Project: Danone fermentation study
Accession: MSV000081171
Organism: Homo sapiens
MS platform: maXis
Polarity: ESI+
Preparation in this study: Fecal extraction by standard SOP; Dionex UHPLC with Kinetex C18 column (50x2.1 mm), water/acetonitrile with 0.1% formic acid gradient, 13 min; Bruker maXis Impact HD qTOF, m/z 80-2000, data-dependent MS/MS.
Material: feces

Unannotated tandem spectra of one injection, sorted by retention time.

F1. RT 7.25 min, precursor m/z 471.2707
# Intense (>33%)
403.2822
# Moderate (8-33%)
405.2879 / 404.2856
# Faint (<8%)
469.3089 / 468.4373 / 453.3318 / 443.3325 / 438.2913 / 423.3380 / 422.8525 / 406.3073 / 405.2063 / 403.1908 / 401.2631 / 363.1806 / 343.2914 / 329.3217 / 325.2364 / 319.1930 / 317.9704 / 295.2161 / 291.1585 / 271.2138 / 254.9823 / 204.1833 / 183.0665 / 182.1320 / 128.1422 / 109.0643 / 103.0414

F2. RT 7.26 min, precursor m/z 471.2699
# Intense (>33%)
403.2829
# Moderate (8-33%)
404.2826
# Faint (<8%)
469.4122 / 469.3394 / 469.3045 / 468.4384 / 455.3703 / 419.2988 / 406.2827 / 405.2910 / 403.1781 / 263.1852 / 233.1771 / 196.1047 / 140.1446 / 117.0958 / 95.0874 / 90.9764

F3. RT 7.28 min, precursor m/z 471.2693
# Intense (>33%)
403.2809
# Moderate (8-33%)
404.2844
# Faint (<8%)
469.3472 / 445.1098 / 420.5016 / 405.2867 / 403.8192 / 403.1447 / 241.8663 / 90.9778

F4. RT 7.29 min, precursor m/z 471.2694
# Intense (>33%)
403.2812
# Moderate (8-33%)
404.2873
# Faint (<8%)
469.3517 / 468.3546 / 435.3235 / 405.2889 / 403.2050 / 362.0353 / 344.2659 / 312.1924 / 252.1863 / 147.1135 / 121.1038 / 96.9715

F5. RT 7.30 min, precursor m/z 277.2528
# Intense (>33%)
277.2541 / 95.0486
# Moderate (8-33%)
97.1007 / 95.0841 / 83.0840
# Faint (<8%)
165.0675 / 164.9202 / 123.1200 / 121.0903 / 110.0673

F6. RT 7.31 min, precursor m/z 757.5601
# Intense (>33%)
403.2816
# Moderate (8-33%)
404.2884 / 377.2661
# Faint (<8%)
753.5472 / 716.3603 / 567.3109 / 455.1144 / 405.2860 / 404.2258 / 402.2961 / 402.2250 / 394.1741 / 378.2695 / 377.2130 / 373.2518 / 373.2247 / 357.2756 / 337.1122 / 302.1271 / 259.7610 / 254.9029 / 221.1135 / 167.0672 / 119.1087 / 89.9855

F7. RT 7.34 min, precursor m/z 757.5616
# Intense (>33%)
403.2821 / 377.2662
# Moderate (8-33%)
405.2931 / 404.2843 / 378.2712
# Faint (<8%)
400.2498 / 399.2592 / 380.2822 / 379.2710 / 377.1621 / 337.1020 / 317.2443 / 295.2688 / 164.9282

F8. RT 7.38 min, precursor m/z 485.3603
# Intense (>33%)
485.3596
# Faint (<8%)
483.4586 / 483.3699 / 480.0646 / 475.2676 / 471.3592 / 468.3480 / 467.3380 / 449.3551 / 446.3725 / 443.3174 / 442.1101 / 436.4611 / 424.2488 / 391.2125 / 384.8112 / 375.9389 / 353.0394 / 337.0930 / 334.1241 / 302.2025 / 295.2190 / 275.2014 / 239.2368 / 226.9587 / 216.9060 / 177.1648 / 173.0741 / 159.1116 / 150.0626 / 147.0976 / 135.0833 / 123.1111 / 123.0388 / 120.0820 / 89.0607

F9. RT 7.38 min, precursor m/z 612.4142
# Intense (>33%)
612.4159
# Faint (<8%)
610.4507 / 610.4025 / 610.3686 / 609.4832 / 609.3152 / 608.9614 / 608.8725 / 603.4113 / 575.3433 / 539.2411 / 459.2122 / 365.1507 / 357.2477 / 313.2140 / 308.3072 / 283.2722 / 254.8788 / 244.1691 / 229.8706 / 225.1272 / 215.2696 / 215.1429 / 214.9502 / 211.1506 / 200.9581 / 189.1600 / 186.9052 / 150.9355 / 131.0865 / 117.0919

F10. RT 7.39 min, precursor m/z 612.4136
# Intense (>33%)
612.4153
# Faint (<8%)
610.4355 / 609.3762 / 609.3238 / 608.8593 / 539.2332 / 432.2666 / 400.2496 / 395.9066 / 357.2740 / 343.1673 / 322.8759 / 292.2108 / 216.9116 / 216.1514 / 215.1486 / 187.1243 / 186.9083 / 186.1232 / 175.1330 / 164.9327 / 159.1154 / 133.1036 / 125.0399 / 118.0931 / 117.0880 / 108.0799 / 101.0928 / 101.0679

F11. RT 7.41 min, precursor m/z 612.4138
# Intense (>33%)
612.4129
# Faint (<8%)
610.4245 / 609.9044 / 609.8601 / 609.3443 / 609.2843 / 608.8569 / 605.6442 / 605.1357 / 602.3049 / 539.1975 / 535.3640 / 520.1852 / 413.2612 / 403.2817 / 366.1408 / 358.2788 / 337.1160 / 302.2021 / 295.2101 / 285.2146 / 283.1707 / 273.1924 / 244.1700 / 235.0328 / 233.1738 / 200.9547 / 190.0111 / 186.1310 / 186.0268 / 175.1380 / 171.1132 / 164.9377 / 142.9278 / 99.0864

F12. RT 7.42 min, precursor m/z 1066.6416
# Intense (>33%)
1066.6375
# Moderate (8-33%)
1048.6240 / 724.4652
# Faint (<8%)
1063.6947 / 1062.6710 / 1049.6261 / 1030.5968 / 992.1134 / 987.5990 / 975.1798 / 863.8237 / 835.0428 / 825.8703 / 750.4816 / 748.1802 / 729.4103 / 707.4738 / 706.4511 / 702.6852 / 684.4631 / 612.8226 / 596.8679 / 561.1841 / 552.9268 / 542.2894 / 498.2693 / 476.2786 / 405.2815 / 382.2045 / 369.1355 / 271.1616 / 226.9573 / 224.0337 / 219.1526 / 176.0672 / 173.0791

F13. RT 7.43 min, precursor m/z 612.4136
# Intense (>33%)
612.4136
# Faint (<8%)
609.9106 / 609.3785 / 608.8671 / 591.4711 / 575.7990 / 575.3337 / 448.3054 / 441.3455 / 403.2770 / 397.2709 / 337.1055 / 318.2421 / 307.3186 / 302.1962 / 283.2525 / 279.0706 / 271.1045 / 255.1566 / 204.0560 / 200.9506 / 144.0786 / 143.0640 / 135.0851 / 128.9561 / 124.9362 / 112.0855

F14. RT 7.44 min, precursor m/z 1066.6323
# Intense (>33%)
1066.6425
# Moderate (8-33%)
1063.5835 / 1049.6160 / 538.3456
# Faint (<8%)
1062.6816 / 1048.6329 / 1019.1262 / 996.6119 / 883.1054 / 806.7936 / 729.4069 / 725.4779 / 724.4684 / 724.3057 / 685.4672 / 683.0912 / 679.3983 / 610.7778 / 607.8737 / 583.0753 / 558.8718 / 530.6806 / 435.2596 / 403.1150 / 388.2480 / 375.2352 / 369.1413 / 338.1057 / 304.1052 / 286.9965 / 284.8709 / 244.8737 / 243.9390 / 205.0510 / 202.9958 / 186.0827

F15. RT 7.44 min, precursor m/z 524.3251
# Intense (>33%)
524.3274
# Moderate (8-33%)
522.3405 / 501.8257 / 204.9221 / 200.0797 / 142.9495 / 87.0398
# Faint (<8%)
522.4193 / 510.0681 / 501.3273 / 501.1998 / 489.2947 / 489.1891 / 485.3496 / 477.2115 / 465.3437 / 459.2659 / 456.8435 / 454.2870 / 412.7717 / 346.8671 / 335.9727 / 331.2312 / 253.0978 / 252.8646 / 195.1425 / 182.8596 / 170.0927 / 157.0631 / 101.0597 / 86.0943 / 85.1002 / 83.0854

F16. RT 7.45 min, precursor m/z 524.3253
# Intense (>33%)
524.3279
# Moderate (8-33%)
522.8198 / 522.3629 / 521.3689 / 403.2766 / 142.9472
# Faint (<8%)
501.3083 / 499.8185 / 487.2591 / 429.2748 / 426.2842 / 415.2211 / 411.1331 / 391.3095 / 381.2938 / 369.2817 / 350.1824 / 339.8854 / 298.3455 / 293.2900 / 272.9051 / 270.9829 / 265.1611 / 216.9392 / 209.1133 / 188.9262 / 179.0995 / 171.1091 / 154.1135 / 148.0043 / 140.0722 / 137.1320 / 137.1121

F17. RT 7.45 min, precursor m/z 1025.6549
# Intense (>33%)
1025.6643 / 1023.6796 / 1022.6792
# Moderate (8-33%)
1023.5954 / 1021.7299 / 979.6635 / 909.5987 / 686.4464 / 685.4545 / 469.3249 / 451.3177 / 441.2781 / 338.2332 / 328.1818 / 229.1195 / 226.9531 / 199.1801
# Faint (<8%)
1021.6852 / 1004.6655 / 923.5996 / 921.6074 / 698.4532 / 687.4746 / 681.4888 / 663.4740 / 582.4016 / 470.3308 / 395.2679 / 360.2133 / 356.2486 / 350.2105 / 326.1292 / 325.1694 / 227.1808 / 216.9138 / 201.1217

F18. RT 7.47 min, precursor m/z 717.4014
# Intense (>33%)
337.1052
# Moderate (8-33%)
403.2818 / 338.1074
# Faint (<8%)
714.8969 / 714.3985 / 708.8510 / 707.9537 / 685.9092 / 685.3846 / 647.4206 / 584.4061 / 577.3858 / 481.2732 / 455.1685 / 446.9030 / 411.1438 / 405.2554 / 404.2834 / 403.1559 / 400.0324 / 360.7640 / 354.8222 / 341.3070 / 339.1060 / 338.4052 / 336.9407 / 336.8094 / 335.2164 / 323.0933 / 267.1232 / 264.2742 / 248.0887 / 226.9503 / 181.0993 / 177.1147 / 174.9556

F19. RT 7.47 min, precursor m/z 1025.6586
# Intense (>33%)
1025.6559 / 1023.6821 / 1022.6740
# Moderate (8-33%)
687.4488 / 685.4470 / 469.3282 / 451.3163 / 441.2617 / 356.2407 / 342.2134 / 338.2321 / 328.1878 / 283.2002 / 229.1163 / 227.1767 / 183.1088
# Faint (<8%)
1022.5878 / 1021.7161 / 979.6477 / 910.6069 / 863.6048 / 794.5514 / 681.4895 / 582.4066 / 572.3657 / 517.3407 / 459.2892 / 404.2928 / 403.2874 / 396.2491 / 360.2094 / 330.2016 / 310.2398 / 285.1422 / 246.1875 / 201.1238

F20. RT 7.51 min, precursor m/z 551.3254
# Intense (>33%)
551.3192
# Moderate (8-33%)
549.3867 / 549.3343 / 534.4199 / 532.3192 / 477.2526 / 467.1254 / 449.2514 / 405.2943 / 371.1040 / 298.3481 / 270.2849
# Faint (<8%)
538.4389 / 535.3499 / 522.2340 / 511.2024 / 508.3502 / 502.3449 / 499.2036 / 490.3035 / 475.3786 / 455.3285 / 450.2527 / 419.2567 / 415.0180 / 384.2121 / 333.2274 / 308.8794 / 296.3362 / 281.0597 / 226.9511 / 213.0500 / 200.9339

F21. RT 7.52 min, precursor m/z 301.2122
# Intense (>33%)
301.2094
# Moderate (8-33%)
240.2400 / 223.0292 / 142.9526
# Faint (<8%)
299.3391 / 299.1537 / 283.2628 / 265.2449 / 260.2567 / 258.2481 / 257.2505 / 239.2379 / 216.9229 / 207.1087 / 193.0993 / 190.9919 / 125.0942 / 121.0632 / 108.0847 / 89.0604

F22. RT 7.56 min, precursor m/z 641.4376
# Intense (>33%)
641.4378
# Moderate (8-33%)
575.3303 / 337.1013
# Faint (<8%)
639.4027 / 638.3309 / 630.9069 / 624.0466 / 622.4374 / 621.4112 / 619.4525 / 604.8582 / 604.3581 / 597.4552 / 575.8492 / 529.3593 / 527.3575 / 484.7905 / 440.3492 / 389.2504 / 356.2277 / 336.3448 / 311.2952 / 308.2885 / 301.2174 / 301.1676 / 256.1598 / 255.1570 / 223.8913 / 175.1357 / 80.9318

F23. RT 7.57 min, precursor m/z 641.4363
# Intense (>33%)
641.4339
# Faint (<8%)
639.4464 / 638.9567 / 638.4401 / 635.3145 / 630.9686 / 630.8837 / 630.4661 / 622.4525 / 621.0928 / 458.8625 / 365.1573 / 337.1339 / 316.7040 / 314.8622 / 308.2962 / 302.2145 / 283.1969 / 273.1976 / 273.1640 / 254.9076 / 252.1178 / 244.1628 / 243.9405 / 242.9590 / 226.9574 / 175.1349 / 101.0937 / 95.0488 / 90.9799

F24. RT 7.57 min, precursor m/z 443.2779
# Intense (>33%)
443.2779
# Moderate (8-33%)
441.3488 / 217.1910 / 187.0790 / 81.0331
# Faint (<8%)
440.5259 / 429.3867 / 428.3716 / 423.3631 / 408.9943 / 402.2127 / 401.2181 / 400.2342 / 383.2610 / 360.0336 / 348.2006 / 329.2473 / 297.2243 / 233.0842 / 215.0620 / 180.0526 / 177.1076 / 161.1359 / 143.0832 / 124.1229 / 95.0870 / 90.9782 / 83.0111

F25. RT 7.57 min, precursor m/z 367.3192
# Intense (>33%)
365.1360
# Moderate (8-33%)
367.3211
# Faint (<8%)
365.3148 / 342.9806 / 331.2956 / 327.8209 / 325.3095 / 324.3381 / 315.2282 / 305.2823 / 295.0889 / 289.2808 / 254.9009 / 243.1012 / 226.9629 / 166.1593 / 124.1198 / 123.1138 / 122.1004 / 111.1173 / 111.0800 / 91.0529

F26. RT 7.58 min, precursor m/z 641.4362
# Intense (>33%)
641.4380
# Faint (<8%)
639.4382 / 639.3865 / 638.3934 / 631.4548 / 592.7700 / 575.3493 / 529.2391 / 506.3526 / 505.3568 / 468.3137 / 448.2831 / 374.7784 / 356.1600 / 350.1046 / 337.1067 / 333.3362 / 332.2177 / 312.9411 / 294.2296 / 289.1352 / 275.2063 / 273.1831 / 271.1595 / 244.1693 / 216.9229 / 197.1170 / 186.1225 / 178.1217 / 176.1344 / 175.1312 / 158.9639 / 140.0676

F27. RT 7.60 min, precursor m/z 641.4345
# Intense (>33%)
641.4346
# Faint (<8%)
639.4813 / 639.4116 / 638.9562 / 638.3719 / 630.9611 / 630.6127 / 630.4493 / 575.3469 / 529.1575 / 505.3365 / 473.5337 / 429.2809 / 418.2985 / 389.2469 / 335.3389 / 331.3280 / 325.2007 / 313.1986 / 291.2230 / 282.8101 / 244.1701 / 233.1718 / 216.9288 / 215.1495 / 186.1217 / 183.1375 / 175.1349 / 117.0902

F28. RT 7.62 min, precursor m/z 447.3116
# Intense (>33%)
447.3080
# Moderate (8-33%)
445.2389
# Faint (<8%)
445.3913 / 445.3445 / 445.2957 / 444.2650 / 433.8196 / 429.3557 / 428.3885 / 427.3666 / 395.3297 / 393.3555 / 385.2179 / 379.2746 / 353.2400 / 341.1927 / 314.1862 / 313.9926 / 282.2291 / 226.8779 / 205.1932 / 189.0966 / 187.0870 / 184.8918 / 177.0221 / 175.1462 / 168.1459 / 164.9292 / 131.0853 / 123.1246 / 90.9654 / 81.0664

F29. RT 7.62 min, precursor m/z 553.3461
# Intense (>33%)
553.3441
# Moderate (8-33%)
551.3527 / 551.3043 / 550.6249 / 530.8522 / 530.3377
# Faint (<8%)
551.6406 / 551.5977 / 550.5612 / 537.4144 / 518.8525 / 490.3385 / 489.3412 / 488.3286 / 481.2605 / 463.1566 / 371.2568 / 319.2081 / 313.2394 / 297.0674 / 287.1801 / 285.0149 / 284.1850 / 269.2466 / 262.2518 / 261.1752 / 226.9603 / 203.1305 / 201.1215 / 164.9877 / 164.9272 / 139.0730

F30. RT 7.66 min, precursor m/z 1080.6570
# Intense (>33%)
1080.6561
# Moderate (8-33%)
1062.6289 / 738.4738
# Faint (<8%)
1078.7228 / 1077.5676 / 1064.6528 / 1063.6344 / 1037.6940 / 983.6492 / 970.4046 / 937.6360 / 854.2531 / 836.4608 / 740.4888 / 739.4867 / 729.4167 / 716.4772 / 699.4723 / 698.4852 / 675.4399 / 592.9840 / 591.2964 / 499.2491 / 498.2610 / 387.1493 / 385.1318 / 369.1456 / 369.0978 / 366.2609 / 365.2578 / 289.1466 / 203.1354 / 175.0356 / 128.0126 / 87.0434 / 84.0623
